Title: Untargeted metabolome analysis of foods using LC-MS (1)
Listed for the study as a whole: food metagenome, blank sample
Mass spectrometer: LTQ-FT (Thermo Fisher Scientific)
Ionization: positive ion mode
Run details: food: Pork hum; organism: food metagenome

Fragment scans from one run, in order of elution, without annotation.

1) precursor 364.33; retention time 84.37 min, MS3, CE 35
strong (>30%): 208.36 290.32 346.41
medium (5-30%): 107.27 109.09 121.05 123.05 132.10 136.84 140.04 149.13 157.27 158.28 163.03 175.36 186.04 187.83 192.29 198.16 202.25 222.08 243.57 266.22 272.17 281.65 289.51 308.32 316.42
weak (<5%): 244.29

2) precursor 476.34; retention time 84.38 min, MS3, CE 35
strong (>30%): 417.32
medium (5-30%): 384.09
weak (<5%): 392.88

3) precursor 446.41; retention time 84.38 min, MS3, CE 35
strong (>30%): 292.39
medium (5-30%): 249.12 290.33 310.25
weak (<5%): 141.30 151.17 177.40 228.27 236.43 291.14 403.53

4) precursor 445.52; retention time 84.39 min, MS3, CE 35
strong (>30%): 290.40 291.28 292.37
medium (5-30%): 164.31 167.09 219.81 340.75 344.61
weak (<5%): 146.97 187.48

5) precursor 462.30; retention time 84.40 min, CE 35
strong (>30%): 446.39
medium (5-30%): 292.27 308.46 309.56 445.65
weak (<5%): 173.04 248.12 290.71 310.45 357.50 421.24 444.58

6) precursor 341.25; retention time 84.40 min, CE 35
strong (>30%): 323.20
medium (5-30%): 247.33
weak (<5%): 157.02 191.29 203.27 217.24 231.25 243.42

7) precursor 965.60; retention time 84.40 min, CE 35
strong (>30%): 299.29 462.42 474.83 507.25 790.02 803.64 819.80 909.68
medium (5-30%): 445.28 918.60 947.39

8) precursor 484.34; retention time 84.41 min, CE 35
strong (>30%): 441.31
medium (5-30%): 172.74 285.12 285.96 296.25 353.55 438.24 466.44
weak (<5%): 423.37

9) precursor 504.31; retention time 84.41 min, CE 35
strong (>30%): 365.35 488.33
medium (5-30%): 363.16 364.32 398.19 448.07 487.38
weak (<5%): 327.16 352.61 355.12 445.48 461.21 463.29 473.77

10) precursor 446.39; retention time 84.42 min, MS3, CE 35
strong (>30%): 135.26 155.02 290.32 291.43 292.41
medium (5-30%): 150.96 171.02 190.21 193.31 251.07 254.97 305.35 428.14
weak (<5%): 304.29

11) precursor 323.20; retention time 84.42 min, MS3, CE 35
strong (>30%): 149.07 245.20 249.34 295.17 305.26
medium (5-30%): 115.56 130.98 139.10 141.05 152.99 162.90 167.05 168.93 170.90 183.14 189.17 196.93 204.93 209.20 223.31 234.39 239.21 247.21 277.40 280.84 284.90 287.38 323.37
weak (<5%): 94.94 133.10 134.92 147.13 151.21 175.02 191.42 210.97

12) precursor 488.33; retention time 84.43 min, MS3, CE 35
strong (>30%): 272.50 273.19 289.22 291.32 334.27 443.39 444.27
medium (5-30%): 267.99 345.24 390.49 445.27 470.72

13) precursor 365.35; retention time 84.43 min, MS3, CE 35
strong (>30%): 120.99 190.18 205.30 219.89
medium (5-30%): 149.15 159.18 161.18 163.31 174.84 273.05 289.43

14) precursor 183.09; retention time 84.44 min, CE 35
strong (>30%): 146.82 164.98
medium (5-30%): 128.96

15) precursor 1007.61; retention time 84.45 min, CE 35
strong (>30%): 501.43 551.70 679.66 759.42 867.16 910.93 964.35
medium (5-30%): 513.61

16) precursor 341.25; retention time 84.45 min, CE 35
strong (>30%): 323.24
medium (5-30%): 247.20
weak (<5%): 299.49 305.34

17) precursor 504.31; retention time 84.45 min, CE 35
strong (>30%): 365.34 488.41
medium (5-30%): 288.92 361.52 363.31 364.56 445.48 458.05 486.53 487.53
weak (<5%): 252.11 303.36 325.94 333.03 408.51 444.86 461.95 465.29

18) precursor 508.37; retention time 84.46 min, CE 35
strong (>30%): 288.79 425.41
medium (5-30%): 236.99 329.30

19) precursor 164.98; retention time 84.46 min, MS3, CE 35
strong (>30%): 146.90
medium (5-30%): 128.98
weak (<5%): 68.93

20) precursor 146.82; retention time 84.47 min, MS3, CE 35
strong (>30%): 68.92
medium (5-30%): 70.76 111.10 128.88
weak (<5%): 127.31

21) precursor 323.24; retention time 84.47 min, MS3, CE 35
strong (>30%): 196.92 305.25
medium (5-30%): 121.16 129.21 133.15 164.23 168.40 171.18 183.03 210.93 223.12 240.97 247.27 279.36 295.41
weak (<5%): 161.28

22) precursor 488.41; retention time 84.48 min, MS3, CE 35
strong (>30%): 177.99 290.46 291.32 445.52
medium (5-30%): 271.52 272.26

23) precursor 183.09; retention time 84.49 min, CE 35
strong (>30%): 146.89 164.94
medium (5-30%): 128.98

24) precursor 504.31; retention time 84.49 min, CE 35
strong (>30%): 365.46 488.21
medium (5-30%): 284.30 291.31 296.08 363.35 364.31 451.50 470.10 486.32 488.89
weak (<5%): 212.23 341.09 437.03 445.31 446.40 465.43

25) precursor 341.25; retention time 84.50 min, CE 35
strong (>30%): 323.28
medium (5-30%): 247.26
weak (<5%): 149.02 217.18 305.23

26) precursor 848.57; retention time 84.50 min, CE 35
strong (>30%): 504.35 829.97 830.74
medium (5-30%): 450.26 471.63 512.61 565.17 588.45 656.44 689.14 690.60 709.83 788.34 812.73 831.84
weak (<5%): 352.83 667.88 763.67

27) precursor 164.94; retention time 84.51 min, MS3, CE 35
strong (>30%): 146.92
medium (5-30%): 128.95

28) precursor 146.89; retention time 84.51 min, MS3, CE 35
strong (>30%): 68.84 110.96
medium (5-30%): 83.04 128.40 129.01

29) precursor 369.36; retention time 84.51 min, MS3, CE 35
strong (>30%): 166.88 267.17
medium (5-30%): 123.03 248.85 350.26
weak (<5%): 148.20 180.80

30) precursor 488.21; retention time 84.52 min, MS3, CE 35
strong (>30%): 272.49 290.51 291.32 323.21 444.60 445.34 470.15
medium (5-30%): 163.20 206.01 273.42 289.29 332.41 387.59 442.45

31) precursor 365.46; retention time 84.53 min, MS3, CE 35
strong (>30%): 119.10 121.02 135.27 142.93 149.11 172.93 199.31
medium (5-30%): 206.78 255.43

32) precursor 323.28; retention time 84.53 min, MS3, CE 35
strong (>30%): 245.29 247.28 305.31
medium (5-30%): 95.15 108.94 134.88 141.04 157.10 163.28 169.03 183.02 191.25 195.26 197.30 225.28 239.26 241.25 243.28 253.41 263.03 267.25 277.35 295.34 306.73
weak (<5%): 102.92 154.96 159.04 181.16 185.08 201.18 205.06 209.31 211.09 217.41 255.39 281.27

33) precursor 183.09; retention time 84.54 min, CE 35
strong (>30%): 146.88 164.93
medium (5-30%): 128.95

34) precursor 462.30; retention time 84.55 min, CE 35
strong (>30%): 308.32 444.29
weak (<5%): 290.32 388.25

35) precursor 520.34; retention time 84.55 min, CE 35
strong (>30%): 184.10 502.38
medium (5-30%): 479.33 480.70
weak (<5%): 213.32 253.07 449.98

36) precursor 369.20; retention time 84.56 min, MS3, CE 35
strong (>30%): 267.21
medium (5-30%): 111.03 123.09 167.11 249.27

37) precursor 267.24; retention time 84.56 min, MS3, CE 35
strong (>30%): 152.94

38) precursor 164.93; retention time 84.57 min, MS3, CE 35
strong (>30%): 146.98
medium (5-30%): 128.93
weak (<5%): 111.00

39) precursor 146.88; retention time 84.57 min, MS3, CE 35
strong (>30%): 68.87
medium (5-30%): 128.95
weak (<5%): 111.10

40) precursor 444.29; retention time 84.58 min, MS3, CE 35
strong (>30%): 290.36
weak (<5%): 150.41 163.12 164.13 180.27 247.23
